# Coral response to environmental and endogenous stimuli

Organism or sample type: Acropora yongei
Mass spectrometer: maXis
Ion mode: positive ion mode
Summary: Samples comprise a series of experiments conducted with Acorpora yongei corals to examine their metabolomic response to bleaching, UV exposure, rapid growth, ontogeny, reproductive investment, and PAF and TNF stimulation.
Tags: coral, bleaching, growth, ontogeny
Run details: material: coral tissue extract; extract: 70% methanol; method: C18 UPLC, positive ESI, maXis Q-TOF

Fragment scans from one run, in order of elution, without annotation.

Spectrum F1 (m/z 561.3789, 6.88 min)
195.0073 100
389.3032 100
365.3081 77
363.2188 74
176.9935 60
277.1492 59
269.1927 56
177.1656 55
410.8574 55
442.4845 55
195.0688 53
256.9056 51
426.2306 50
391.1676 49
132.0196 48
221.0850 48
219.0980 46
233.0312 46

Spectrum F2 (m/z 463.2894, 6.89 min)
403.2807 100
294.3191 93
157.0215 78
338.8787 67
176.9935 64
333.1331 60
389.1903 60
362.1550 58
352.2816 57
316.8357 56
373.2367 56
134.9975 55
210.9911 54
283.1181 54
325.8973 54
373.2636 53
443.2844 53
445.2727 52

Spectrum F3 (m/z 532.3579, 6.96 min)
473.3003 100
104.1060 31
474.3029 23
146.9820 12
475.3040 9
107.9690 6
217.9944 6
373.2516 6
226.1288 5
476.8554 5
473.7662 5
471.1578 5
447.2802 5
323.0612 5
473.0821 5
165.1233 4
445.3730 4
429.2676 4

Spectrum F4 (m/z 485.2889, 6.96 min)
445.2685 100
427.2573 14
176.9930 11
294.3173 9
446.2763 8
195.0051 8
145.9958 6
123.0422 4
365.3124 4
483.2154 4
115.0375 4
252.2660 4
479.2493 4
399.2342 3
422.2253 3
336.2237 3
461.2432 3
220.0389 3

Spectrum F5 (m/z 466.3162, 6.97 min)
294.3173 100
295.3203 29
312.3276 28
155.0122 11
313.3286 7
392.2909 5
448.3202 3
296.3258 3
393.2950 3

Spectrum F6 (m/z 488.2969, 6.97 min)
445.2703 100
176.9933 45
446.2719 21
195.0039 12
177.0195 9
447.2802 8
427.2572 7
164.0128 6
294.3147 6
145.9977 5
220.0327 5
120.9669 5
431.2967 4
445.3581 4
365.3023 4
123.0732 3
216.9938 3
155.0748 3

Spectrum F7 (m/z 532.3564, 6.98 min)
473.2996 100
474.3029 41
104.1068 27
106.0667 16
174.0746 16
443.8500 15
327.6815 14
218.9859 13
262.0248 13
325.0713 13
187.0041 12
155.1467 12
499.1925 12
472.2881 11
107.9649 11
368.3314 11
106.9540 11
253.0919 11

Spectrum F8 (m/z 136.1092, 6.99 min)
121.0899 100
106.0646 30
107.0757 22
118.0672 19
120.0830 17
136.1129 17
134.1038 16
119.0749 16
92.0537 14
105.0649 14
122.1017 14

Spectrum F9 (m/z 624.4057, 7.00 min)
184.0753 100
185.0788 16
463.3384 11
188.1028 10
236.0549 9
268.1524 9
238.9194 8
622.0503 8
308.1432 8
337.0643 8
416.2526 8
234.9615 8
504.5389 8
184.1119 7
435.1768 7
239.1009 7
259.0635 7
436.3109 7

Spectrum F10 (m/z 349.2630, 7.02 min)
179.1447 100
123.0826 21
180.1474 20
135.0826 13
193.1566 9
109.0646 8
105.0700 6
169.0259 5
254.9478 5
191.1557 5
153.1308 5
107.0889 5
111.0787 5
124.1221 5
139.1096 5
130.0718 4
194.1583 4
117.0718 4

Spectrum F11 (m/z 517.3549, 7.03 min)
340.9152 100
209.0157 90
264.7188 90
314.8977 90
500.3722 90
289.1847 85
263.0958 84
342.1584 84
422.2875 84
345.1984 81
428.2588 81
245.0208 79
188.9882 78
296.1949 78
402.3224 78
387.2150 76
377.9076 72
431.2540 69

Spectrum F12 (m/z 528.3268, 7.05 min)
124.0763 100
106.0647 78
125.0024 24
204.0406 24
181.0254 20
261.0713 15
321.6641 13
151.0198 12
186.0310 12
525.8519 11
432.1049 11
126.0003 10
205.0428 10
344.8946 10
473.2985 10
125.0793 9
281.9436 9
184.0197 9

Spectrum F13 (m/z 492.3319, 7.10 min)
320.3314 100
418.3063 34
355.2234 31
321.3366 30
180.1846 20
155.0084 19
433.2928 18
361.2741 17
275.1017 17
147.1199 17
490.3448 17
158.9649 16
339.3512 16
226.9974 15
473.3185 15
179.1070 15
272.1259 15
223.1311 15

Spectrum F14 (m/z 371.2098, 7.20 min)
245.1164 100
246.1183 21
315.1664 15
164.0806 13
143.0865 11
116.0667 10
213.1287 10
292.1907 9
151.0812 8
119.1530 8
106.0709 8
204.1160 8
123.0446 8
142.0259 8
159.1108 8
187.1513 8
107.8885 7
196.1293 7

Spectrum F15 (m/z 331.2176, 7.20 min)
131.0864 100
133.1001 83
171.1208 68
117.0698 67
105.0695 65
119.0871 64
143.0846 62
145.1012 61
159.1208 50
167.0883 50
155.0853 49
121.0999 46
189.1284 44
197.1331 43
159.0820 41
107.0887 37
135.0820 37
147.1185 33

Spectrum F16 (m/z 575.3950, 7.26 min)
389.3076 100
531.7704 74
133.1033 67
158.9656 67
321.2395 67
447.3197 67
332.2652 66
323.1793 61
452.1732 60
487.3293 59
251.1294 57
275.2867 56
515.3639 54
129.0952 53
397.1213 51
505.3248 51
568.4393 51
390.3056 49

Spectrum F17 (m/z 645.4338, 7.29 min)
353.2095 100
104.1065 53
425.2711 53
184.0681 46
329.2102 45
433.2679 43
394.0375 41
132.1062 39
355.2230 36
345.2122 35
374.9219 35
416.8931 34
185.0712 34
312.1377 34
417.2873 34
467.2949 34
117.0893 32
455.2242 32

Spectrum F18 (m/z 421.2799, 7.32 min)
403.2812 100
404.2865 44
367.1998 28
147.0428 25
149.0213 22
221.1235 18
368.1905 17
122.1032 16
133.0966 15
251.1630 15
363.2799 14
405.2295 14
119.0857 14
166.0942 14
215.0926 14
131.0059 14
112.9856 14
197.1144 14

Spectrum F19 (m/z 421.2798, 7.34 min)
403.2827 100
404.2864 49
209.0811 25
149.0208 17
385.2667 16
175.0874 14
136.0867 14
135.0602 14
185.1370 14
386.2874 14
209.1426 13
192.0485 13
367.1967 13
93.0666 13
207.1213 13
226.0548 13
332.1861 13
184.0787 12

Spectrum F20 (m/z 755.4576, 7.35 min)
353.2114 100
354.2169 34
425.2649 24
404.3734 19
354.2537 17
462.9191 16
280.1596 15
403.2696 15
399.1915 14
355.2122 13
634.4165 13
404.2933 12
426.2890 12
457.2545 12
752.5849 12
353.1122 12
410.2413 12
381.8957 11

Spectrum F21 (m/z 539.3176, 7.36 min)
367.3200 100
353.2169 30
403.2776 24
252.1310 23
369.3287 22
293.2824 20
368.3305 19
357.1513 18
277.1034 17
279.1911 17
195.1776 17
97.0660 17
263.0639 17
342.8476 17
263.1833 16
306.2461 16
453.2969 16
425.2788 16

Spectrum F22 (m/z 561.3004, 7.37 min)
195.0035 100
367.3200 41
425.0694 15
288.9226 14
271.1199 14
196.0105 13
176.9955 13
402.1832 13
269.0464 12
412.8412 12
97.0265 11
293.1275 11
391.1684 11
403.2855 11
498.2427 11
515.3836 11
167.0346 11
277.1365 11

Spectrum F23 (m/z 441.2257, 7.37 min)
367.2065 100
355.1982 96
183.1008 89
351.2186 82
195.0636 79
221.1180 76
179.1050 71
238.1113 71
439.2502 71
123.0404 70
329.2080 70
213.0402 66
343.8911 66
345.2062 66
334.9051 59
223.1082 58
350.2123 58
371.1910 58

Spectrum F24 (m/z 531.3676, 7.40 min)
473.2973 100
101.9528 88
204.0503 87
271.1453 85
329.1998 82
175.9622 81
146.9729 73
167.0624 73
257.0680 72
274.9171 72
222.0861 69
287.0897 69
417.2918 69
421.3385 69
373.7941 68
475.3358 68
171.0004 65
225.0648 64

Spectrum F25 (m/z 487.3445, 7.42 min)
107.0445 100
368.2129 100
100.9365 97
333.2163 97
176.9986 96
383.1555 88
396.2057 88
458.5476 88
163.1448 85
354.9646 82
275.1382 81
471.3192 78
115.0803 77
264.8867 77
135.0022 75
275.2670 75
302.8901 75
209.1131 72

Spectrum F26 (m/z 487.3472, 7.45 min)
369.2119 100
312.2226 48
358.2532 47
330.9282 46
305.2049 41
439.2376 39
370.2159 37
308.8839 36
431.2205 35
417.2962 34
248.9237 33
420.1794 33
365.1948 32
319.0073 31
458.3732 31
123.1152 30
247.0840 29
377.6557 29

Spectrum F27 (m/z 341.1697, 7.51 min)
223.0631 100
184.0410 94
235.0837 70
183.0374 68
143.0907 67
119.0185 66
165.0224 66
121.0986 64
158.1084 63
198.9097 62
107.0798 61
196.0451 61
211.0810 59
241.0789 59
105.0048 58
191.0394 58
217.0910 58
239.9974 58

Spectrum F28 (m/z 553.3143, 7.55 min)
211.1486 100
235.1469 73
143.0864 67
133.1022 66
121.1015 66
223.1478 65
157.1017 62
107.0869 54
121.0654 52
169.1021 52
119.0856 51
171.1183 50
237.1661 47
173.1340 44
131.0865 43
261.1637 42
253.1254 42
198.1356 37

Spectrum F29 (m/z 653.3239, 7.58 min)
635.3345 100
594.3224 87
636.3376 86
575.3132 67
273.1841 55
609.3651 54
531.3289 53
607.3356 51
188.1024 50
164.0790 48
593.3165 46
221.1350 45
454.1919 43
327.2203 42
392.8062 42
185.1011 42
326.0909 41
255.1348 40

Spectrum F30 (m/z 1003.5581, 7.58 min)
373.2349 100
355.2283 30
164.0802 29
374.2340 25
654.3555 16
377.2819 14
356.2300 13
909.1874 12
653.3462 12
181.0806 12
234.1228 12
404.2879 12
226.9505 11
370.1974 11
215.1467 11
193.0837 11
269.1891 11
215.0718 11

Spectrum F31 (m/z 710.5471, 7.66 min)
355.2241 100
379.2268 52
378.3349 51
379.3336 19
356.2258 19
380.3434 19
382.9366 9
253.1109 8
226.9108 8
393.2366 7
354.2077 7
465.2071 7
357.2292 7
525.9172 7
226.9497 7
359.2030 7
649.3926 7
200.9579 7

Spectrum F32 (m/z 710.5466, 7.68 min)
355.2266 100
378.3380 76
379.3372 22
489.8014 22
379.2379 19
372.9556 16
380.2334 16
402.1340 16
305.2567 16
653.3306 15
378.3983 15
352.2550 15
537.0472 15
370.8984 14
216.9233 14
380.1734 14
158.9622 14
387.2841 14

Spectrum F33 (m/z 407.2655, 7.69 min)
281.1738 100
295.1546 57
282.1769 32
149.0313 27
167.0339 27
192.1442 25
98.1072 22
328.8528 22
390.1676 22
171.0131 21
221.1230 21
109.1051 20
184.0789 19
324.8627 17
169.1056 16
266.1770 16
117.0720 16
296.1523 14

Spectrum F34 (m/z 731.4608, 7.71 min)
355.2250 100
184.0714 26
273.1470 22
729.4474 16
356.2273 15
413.9320 12
353.2019 10
158.9673 10
357.2249 10
442.9148 10
592.2651 9
729.4166 9
401.2521 9
562.2872 9
352.1389 9
178.0962 8
283.0170 8
409.1881 8

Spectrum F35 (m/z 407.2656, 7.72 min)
295.1559 100
296.1569 79
281.1714 73
195.1105 25
200.9777 24
231.2180 22
282.1746 22
132.1042 21
236.9238 21
167.1088 21
349.1584 20
405.3026 20
104.1094 20
121.0636 19
149.0241 19
169.0465 18
292.8952 18
237.1413 17

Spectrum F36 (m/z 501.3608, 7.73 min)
194.9381 100
240.0925 98
95.0855 92
463.2477 89
226.9534 84
397.2883 84
445.3357 84
262.1538 83
447.3707 81
138.0623 80
182.0866 80
284.1101 80
299.2065 80
235.1352 78
197.9758 77
311.1967 77
321.2720 77
144.0681 75

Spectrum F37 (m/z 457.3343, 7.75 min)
438.4616 100
371.1629 91
281.1054 88
357.2252 87
116.9817 85
183.0679 82
261.1298 78
285.1170 78
296.2079 78
332.2252 76
347.0229 76
205.1576 75
311.1401 75
137.0584 72
280.9386 72
313.2042 71
137.0934 68
290.2951 68

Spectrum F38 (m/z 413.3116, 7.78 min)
367.1895 100
261.1550 47
118.9376 46
289.1158 46
226.9491 39
313.2086 38
109.0987 35
249.1114 35
354.2704 35
356.2321 35
173.1275 35
133.1030 34
361.2416 34
296.1971 33
153.8994 33
174.9522 33
276.2577 33
278.1762 33

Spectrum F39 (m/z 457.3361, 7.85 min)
365.1905 100
339.2219 96
151.0760 89
347.1081 89
357.3003 89
249.0521 86
419.2166 86
319.2379 84
291.0721 82
297.2122 82
343.1927 79
417.0435 79
175.0025 74
217.2017 72
349.2322 72
385.1914 72
292.8948 67
335.1588 67

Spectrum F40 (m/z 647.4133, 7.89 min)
343.1954 100
344.1959 30
361.2074 27
645.4072 10
514.1005 10
447.9857 9
263.1215 8
517.3455 8
392.2943 8
278.1939 8
503.2877 8
362.2034 8
211.1183 8
357.2372 8
263.0957 7
368.1447 7
360.3282 7
437.2673 7

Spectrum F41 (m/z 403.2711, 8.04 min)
385.2716 100
363.2913 30
386.2812 25
273.1474 21
179.1433 20
274.1503 17
151.1056 12
123.0799 12
165.0596 11
147.0405 11
110.0699 11
336.1876 10
355.2386 10
138.0693 10
235.1596 10
272.1427 10
276.9007 10
283.2641 10

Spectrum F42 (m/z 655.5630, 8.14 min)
339.2885 100
383.2612 44
340.3008 34
135.0045 19
295.1545 15
424.9047 15
295.1169 14
403.3289 14
343.2230 14
338.2710 14
585.3515 14
302.1152 13
313.0357 12
541.8415 12
245.9500 12
520.2466 12
337.2103 11
226.9530 11

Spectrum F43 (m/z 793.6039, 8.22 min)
221.1736 100
250.1801 61
407.2838 30
266.1732 29
251.1789 27
362.3052 27
403.2854 24
236.1590 23
249.1849 22
406.2921 22
158.9720 18
178.1262 16
226.9533 16
184.0752 16
334.3153 15
220.9286 14
731.4931 13
96.0877 13

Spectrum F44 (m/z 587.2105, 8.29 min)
543.2526 100
527.2044 59
545.2490 51
513.2139 43
528.2130 37
512.2127 35
319.1925 34
184.9797 33
458.2928 33
483.3362 33
496.2097 33
246.9404 32
191.1419 31
419.2565 31
501.2228 31
301.2130 30
149.0213 29
456.2458 29

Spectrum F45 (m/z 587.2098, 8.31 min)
543.2391 100
511.2482 57
135.0526 53
527.2162 53
484.2099 51
333.2121 48
511.1971 46
315.2039 45
179.1361 44
257.2495 42
467.2214 42
515.2366 42
559.2386 42
322.1778 41
531.2740 40
555.1930 40
516.3710 39
543.3973 38

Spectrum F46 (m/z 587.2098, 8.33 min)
543.2339 100
544.2441 90
511.2049 85
527.2115 71
455.2159 58
218.9206 56
328.8922 56
372.1790 56
484.2273 55
529.1887 55
584.8920 55
570.9700 51
243.9339 46
383.1976 46
482.2061 46
369.1865 46
513.2056 46
201.0787 43

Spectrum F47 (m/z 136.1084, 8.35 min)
121.0895 100
136.1119 77
120.0813 54
134.0979 38
106.0664 32
122.0954 17
107.0653 14
93.0799 13
132.0791 12
134.1272 9
120.9170 7
94.0675 6

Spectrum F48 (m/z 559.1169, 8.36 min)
132.9910 100
226.9561 97
192.1392 86
377.2423 81
557.3304 81
557.2330 77
314.8517 73
557.4384 73
279.1541 72
301.1957 72
521.2728 72
288.9216 69
480.2258 69
352.9096 66
172.0953 63
216.9295 63
416.8697 58
487.3564 58

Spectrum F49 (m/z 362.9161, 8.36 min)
194.0945 100
117.0766 97
305.2468 96
325.1541 94
104.1022 80
153.1307 78
224.9636 78
230.9307 78
305.1529 77
197.1591 74
305.2120 74
158.9698 70
121.9213 64
263.1993 62
361.2419 61
226.9535 59
104.9670 58
251.1235 57

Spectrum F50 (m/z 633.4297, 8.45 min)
226.9541 100
158.9657 42
131.0882 38
633.4360 38
145.0993 36
331.2251 28
212.1603 25
383.2763 24
135.1163 23
362.2812 22
189.1684 21
222.1246 20
109.1010 20
161.1319 20
202.1642 20
213.1678 19
313.2078 19
251.1452 19

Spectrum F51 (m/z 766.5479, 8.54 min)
184.0748 100
185.0810 13
599.1790 6
430.9195 5
437.8462 5
491.9234 5
410.3094 5
437.2509 5
358.1708 4
216.9267 4
226.9561 4
269.8693 4
523.3062 4
405.9391 4
385.2628 4
411.1967 4
666.9279 4
293.1443 4

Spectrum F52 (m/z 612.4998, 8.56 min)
297.2094 100
239.2287 46
207.9984 38
270.9919 38
298.2129 38
135.0068 37
195.1766 35
139.1261 34
323.1335 33
501.2141 33
343.2158 32
313.2085 31
269.1704 31
271.9789 29
109.1033 29
202.9889 29
153.1628 27
415.1814 27

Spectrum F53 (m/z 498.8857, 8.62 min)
226.9485 100
158.9652 41
497.2838 24
332.1639 23
397.0859 17
315.1658 17
123.0445 17
235.1412 16
228.0604 16
461.2623 16
157.1037 16
347.2903 16
95.0855 15
385.2414 15
476.2867 15
219.1804 15
469.2853 14
252.8862 14

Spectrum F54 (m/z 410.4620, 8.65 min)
351.2024 100
122.0662 97
134.9926 82
214.2592 82
322.2425 82
281.1087 80
319.2237 80
301.1468 78
349.1616 78
193.0861 77
242.2839 77
304.1588 75
91.0537 68
249.1087 63
222.9171 60
186.2210 52
223.0984 49
158.1129 40

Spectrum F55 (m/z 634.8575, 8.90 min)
226.9527 100
539.3150 16
515.2834 15
294.9371 13
431.3614 13
158.9662 13
214.9497 13
291.1915 13
200.9609 13
582.8600 13
331.2109 12
192.9124 12
321.1367 12
369.9033 12
633.3078 12
357.1619 12
227.9494 11
341.8822 11

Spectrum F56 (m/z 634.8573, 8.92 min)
226.9518 100
158.9657 36
295.1960 23
376.3148 14
109.1011 13
261.1107 13
160.9687 12
175.1528 12
373.7480 12
127.0929 11
365.3012 11
227.9642 11
406.2995 10
151.1454 9
502.8855 9
294.8876 9
278.1870 9
289.1504 8

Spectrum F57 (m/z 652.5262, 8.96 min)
226.9574 100
165.1621 86
163.1529 79
171.0658 79
650.5361 77
135.0508 75
158.9679 75
561.3835 75
249.2540 74
309.2133 72
131.9512 71
424.4991 70
417.2847 69
153.0348 67
310.9340 66
329.2462 65
209.9577 64
396.3173 60

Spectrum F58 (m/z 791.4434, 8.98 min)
729.4726 100
730.4726 72
788.5463 61
516.2908 57
185.0877 49
432.3618 44
478.8570 35
669.1594 35
674.1674 35
755.6762 35
226.9515 34
329.2577 33
789.4833 33
789.5684 33
380.8453 32
158.9626 31
447.9221 31
243.9344 31

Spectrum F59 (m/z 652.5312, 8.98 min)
226.9519 100
267.2658 54
243.9415 45
197.0807 40
309.2024 38
163.1551 37
207.1738 36
397.3239 34
179.1845 34
220.9310 32
121.1082 32
226.1230 31
107.9691 31
165.1672 30
189.1631 29
109.1011 29
171.0603 29
329.2722 28

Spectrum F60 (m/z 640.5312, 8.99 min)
638.5352 100
297.2095 82
295.1884 68
488.8422 64
200.9483 58
181.0836 53
178.1656 51
175.1528 50
142.1729 49
287.0831 49
298.2057 48
268.9478 47
276.2420 46
369.9106 46
267.1492 45
233.9130 44
314.1385 44
151.1472 43

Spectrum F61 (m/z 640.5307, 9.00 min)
297.2081 100
638.5411 44
267.2710 26
195.1753 25
177.1656 24
295.1888 23
149.1396 18
417.2919 17
288.9306 17
299.0236 16
298.2082 15
139.1142 15
391.3093 15
243.9471 14
356.2810 14
226.1650 14
226.9509 14
249.2567 13

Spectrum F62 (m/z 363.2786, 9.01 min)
179.1431 100
123.0827 28
109.0624 24
233.1892 15
180.1481 14
121.1000 13
275.2040 12
163.1246 10
109.1004 10
193.0201 10
193.0920 10
158.9635 9
100.9346 9
95.0816 9
138.0973 9
295.2277 9
119.0900 9
99.0797 9

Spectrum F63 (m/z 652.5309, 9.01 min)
226.9511 100
309.2058 83
207.1723 74
325.1252 50
166.1326 46
145.0324 45
119.0834 44
158.9662 42
243.9414 40
149.1354 39
165.1639 39
353.2684 38
310.9261 37
321.2898 37
154.9882 36
396.3092 36
244.9764 36
295.1338 36

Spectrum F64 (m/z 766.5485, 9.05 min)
184.0744 100
158.9606 13
185.0785 9
125.0047 9
764.5735 9
177.0909 8
336.9240 7
362.9235 7
226.9490 7
356.2547 7
589.3234 6
577.2690 6
405.9253 6
703.5183 6
565.3581 6
118.9702 6
559.1198 6
743.1599 5

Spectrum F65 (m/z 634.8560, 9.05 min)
226.9524 100
158.9671 31
263.1302 19
362.9333 16
604.4735 15
294.8628 14
294.9284 14
145.0511 12
423.2637 11
632.3945 11
608.8361 11
375.2490 10
203.0277 10
276.9263 10
505.2298 10
297.2358 9
363.9284 9
236.1334 9

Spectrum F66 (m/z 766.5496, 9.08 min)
184.0746 100
226.9514 30
362.9305 18
184.1114 9
284.9186 8
185.0703 8
229.7673 8
424.2025 8
158.9649 7
363.9290 7
378.9131 7
504.8862 7
355.9060 7
288.9234 6
353.2903 6
632.9661 6
438.4990 6
742.5753 6

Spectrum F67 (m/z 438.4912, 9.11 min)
125.0058 100
230.9029 93
123.0421 90
256.1081 89
194.9461 75
151.0759 73
371.1856 73
409.8566 67
301.2951 63
133.1031 62
214.2494 59
305.8339 59
423.3870 59
357.1572 56
111.0028 55
301.2087 49
409.1760 47
173.0544 45

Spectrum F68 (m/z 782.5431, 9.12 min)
184.0739 100
764.5571 20
765.5541 18
766.5607 9
185.0768 7
378.9136 6
549.3419 5
374.9020 5
150.1355 5
430.9299 5
570.7795 4
98.9823 4
125.0004 4
158.9585 4
310.8447 4
446.9357 4
780.3370 4
383.3065 4

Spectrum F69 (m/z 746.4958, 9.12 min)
226.9517 100
184.0742 99
200.9525 98
404.9097 74
336.9272 64
405.8411 61
268.9600 60
542.7893 59
729.2608 59
548.8102 57
270.9677 56
430.9190 56
743.4528 56
597.2731 54
492.3273 50
221.1493 49
540.8739 49
616.4464 45

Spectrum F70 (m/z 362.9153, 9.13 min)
158.9641 100
226.9526 32
361.2463 29
305.1761 22
316.1902 18
189.0229 17
90.9776 16
362.9116 16
227.9575 16
295.1396 12
163.9767 11
361.2907 11
319.1804 11
240.0455 11
294.9277 11
221.1168 10
301.8857 10
360.3532 9

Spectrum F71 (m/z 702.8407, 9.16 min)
226.9541 100
294.9391 39
158.9650 27
362.9238 24
227.9587 19
293.2847 18
307.2280 17
367.1519 17
372.8596 17
699.4770 16
305.2498 16
140.0428 16
428.8719 15
185.8899 15
361.3133 15
287.2043 15
365.1375 14
438.4951 14

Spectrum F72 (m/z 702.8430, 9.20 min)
226.9545 100
158.9652 38
294.9438 24
362.9348 17
421.9072 14
393.2907 14
312.1877 12
415.7937 12
337.1044 12
430.9153 12
333.2278 12
311.9381 12
324.1537 12
198.9769 11
430.8418 11
275.0958 11
502.8414 11
249.1532 11

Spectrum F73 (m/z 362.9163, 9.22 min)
158.9651 100
226.9514 37
305.2329 19
361.2051 15
361.2498 13
179.1393 13
345.1354 13
361.2598 13
90.9798 12
361.2385 12
286.2746 11
233.0799 9
230.0847 6

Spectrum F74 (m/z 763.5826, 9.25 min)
393.3006 100
184.0740 55
394.2965 35
158.9630 15
200.9545 14
214.1776 13
336.9315 12
104.1085 11
184.1094 10
391.2198 10
406.8263 10
285.9352 9
226.9449 9
244.9216 8
393.1983 8
576.2782 8
439.5182 8
352.8910 8
